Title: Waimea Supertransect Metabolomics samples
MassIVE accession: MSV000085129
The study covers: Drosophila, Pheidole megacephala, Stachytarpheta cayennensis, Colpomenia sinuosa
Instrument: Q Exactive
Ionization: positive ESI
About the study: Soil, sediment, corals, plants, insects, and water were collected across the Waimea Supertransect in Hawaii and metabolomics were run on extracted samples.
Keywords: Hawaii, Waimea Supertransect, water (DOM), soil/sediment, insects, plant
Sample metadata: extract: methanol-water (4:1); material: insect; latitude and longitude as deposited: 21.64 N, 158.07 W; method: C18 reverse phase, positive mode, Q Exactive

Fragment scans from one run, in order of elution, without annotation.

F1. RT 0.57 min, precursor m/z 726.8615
90.977: 999; 158.964: 546; 204.957: 226; 226.952: 818; 272.945: 625; 273.946: 30; 274.943: 48; 318.938: 39; 340.932: 90; 362.928: 49; 408.919: 48

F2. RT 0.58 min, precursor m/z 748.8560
90.977: 811; 158.964: 581; 204.957: 191; 226.952: 999; 272.944: 571; 340.932: 122; 362.926: 56; 408.919: 192

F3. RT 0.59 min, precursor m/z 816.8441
90.977: 666; 158.964: 569; 204.957: 174; 226.952: 999; 272.945: 515; 340.932: 104; 362.926: 92; 408.920: 238

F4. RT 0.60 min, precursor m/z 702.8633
90.977: 400; 158.964: 506; 226.952: 999; 294.939: 40; 362.926: 181; 430.914: 47

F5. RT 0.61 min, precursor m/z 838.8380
80.948: 94; 82.945: 48; 90.977: 232; 140.068: 103; 158.964: 198; 166.045: 48; 184.092: 42; 186.929: 47; 198.017: 83; 206.046: 160; 216.924: 62; 218.921: 51; 226.952: 999; 285.904: 48; 294.938: 60; 362.927: 522; 430.912: 309

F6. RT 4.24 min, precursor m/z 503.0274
99.092: 45; 131.073: 172; 143.073: 102; 155.074: 48; 157.076: 41; 170.084: 61; 171.093: 64; 172.100: 503; 207.976: 41; 209.974: 42; 209.993: 98; 211.990: 113; 221.992: 153; 223.990: 103; 235.995: 42; 239.001: 33; 251.018: 913; 251.043: 51; 253.016: 999; 263.019: 100; 265.017: 133; 275.019: 62; 277.018: 49; 309.669: 38; 309.705: 41; 347.019: 46; 349.017: 36; 428.942: 432

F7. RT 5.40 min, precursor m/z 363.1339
90.977: 457; 158.964: 223; 226.952: 69; 269.152: 32; 309.769: 39; 327.157: 999; 363.134: 62

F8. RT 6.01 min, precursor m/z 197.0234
86.976: 44; 114.971: 291; 132.981: 642; 150.992: 999; 155.997: 58; 169.002: 114; 174.008: 140

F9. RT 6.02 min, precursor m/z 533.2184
96.958: 84; 104.107: 71; 136.952: 59; 137.001: 43; 154.963: 999; 172.973: 285; 175.962: 42; 267.269: 52; 373.853: 54; 533.219: 996

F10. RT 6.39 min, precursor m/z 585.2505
96.958: 49; 100.001: 34; 154.963: 512; 172.974: 248; 307.130: 54; 585.250: 999

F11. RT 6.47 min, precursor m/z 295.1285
79.055: 11; 81.070: 12; 90.977: 268; 118.972: 60; 151.111: 12; 158.964: 102; 179.143: 13; 226.951: 24; 277.216: 14; 295.128: 999

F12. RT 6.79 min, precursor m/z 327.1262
95.017: 138; 105.002: 65; 123.012: 111; 151.128: 60; 203.076: 65; 271.137: 170; 303.728: 60; 327.126: 999

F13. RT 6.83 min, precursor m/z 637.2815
96.958: 82; 136.953: 73; 154.963: 809; 172.973: 314; 243.969: 30; 409.655: 36; 637.281: 999

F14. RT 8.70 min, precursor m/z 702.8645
90.977: 425; 158.964: 517; 226.952: 999; 294.940: 55; 309.858: 30; 362.926: 173; 430.916: 33

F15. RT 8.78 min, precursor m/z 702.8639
90.977: 397; 158.964: 546; 226.952: 999; 294.941: 52; 362.927: 161; 430.916: 54

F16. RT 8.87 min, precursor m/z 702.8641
90.977: 358; 158.964: 445; 226.952: 999; 294.940: 38; 362.926: 185; 430.916: 48

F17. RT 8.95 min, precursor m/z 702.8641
90.977: 335; 158.964: 499; 226.952: 999; 294.940: 61; 362.927: 181; 430.916: 46

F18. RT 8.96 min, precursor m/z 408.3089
81.019: 899; 94.027: 365; 108.043: 108; 122.059: 87; 136.074: 139; 150.089: 130; 164.105: 164; 178.120: 189; 192.136: 109; 206.151: 165; 220.169: 33; 221.175: 271; 236.164: 69; 248.163: 74; 250.178: 999; 266.173: 291; 362.303: 33

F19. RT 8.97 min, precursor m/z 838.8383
90.977: 298; 158.964: 466; 226.952: 999; 362.927: 209; 430.915: 160

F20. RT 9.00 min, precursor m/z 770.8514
90.977: 401; 158.964: 495; 226.952: 999; 309.877: 35; 362.925: 183; 430.914: 84

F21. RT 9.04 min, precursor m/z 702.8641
90.977: 411; 158.964: 531; 226.952: 999; 294.940: 43; 362.926: 167; 430.913: 37

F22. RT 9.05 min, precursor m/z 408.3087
81.019: 746; 94.027: 260; 98.018: 50; 108.043: 67; 122.058: 51; 136.074: 137; 150.089: 150; 151.989: 51; 164.105: 140; 178.121: 176; 192.137: 118; 200.237: 62; 206.153: 149; 221.176: 243; 236.163: 95; 248.163: 80; 250.178: 999; 266.173: 243; 309.844: 63; 396.991: 61

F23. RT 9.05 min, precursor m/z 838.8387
90.977: 276; 158.964: 429; 226.952: 999; 294.940: 46; 362.926: 209; 430.914: 147

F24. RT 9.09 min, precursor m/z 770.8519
90.977: 355; 158.964: 480; 226.951: 999; 294.938: 43; 362.926: 184; 430.915: 75

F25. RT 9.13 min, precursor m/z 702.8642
90.977: 383; 158.964: 519; 226.952: 999; 294.939: 31; 362.927: 160; 430.916: 48

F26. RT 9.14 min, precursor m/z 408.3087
81.019: 999; 94.027: 398; 95.035: 45; 108.042: 85; 122.058: 117; 136.074: 105; 150.089: 159; 164.105: 161; 178.120: 201; 192.136: 101; 206.116: 41; 206.151: 141; 220.168: 54; 221.175: 274; 236.163: 57; 248.163: 65; 250.178: 953; 266.173: 191

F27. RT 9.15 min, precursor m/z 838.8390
90.977: 316; 158.964: 460; 226.951: 999; 294.939: 44; 362.926: 253; 430.914: 169

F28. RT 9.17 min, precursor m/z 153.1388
79.997: 16; 89.003: 139; 98.008: 33; 100.014: 8; 101.011: 18; 111.092: 7; 112.018: 26; 112.087: 6; 117.960: 46; 118.968: 10; 135.970: 22; 140.975: 15; 153.139: 999

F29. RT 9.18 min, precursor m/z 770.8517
90.977: 303; 158.964: 437; 226.952: 999; 362.926: 180; 430.913: 94

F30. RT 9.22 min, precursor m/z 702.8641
90.977: 393; 158.964: 484; 226.951: 999; 294.939: 39; 362.926: 191; 430.913: 55
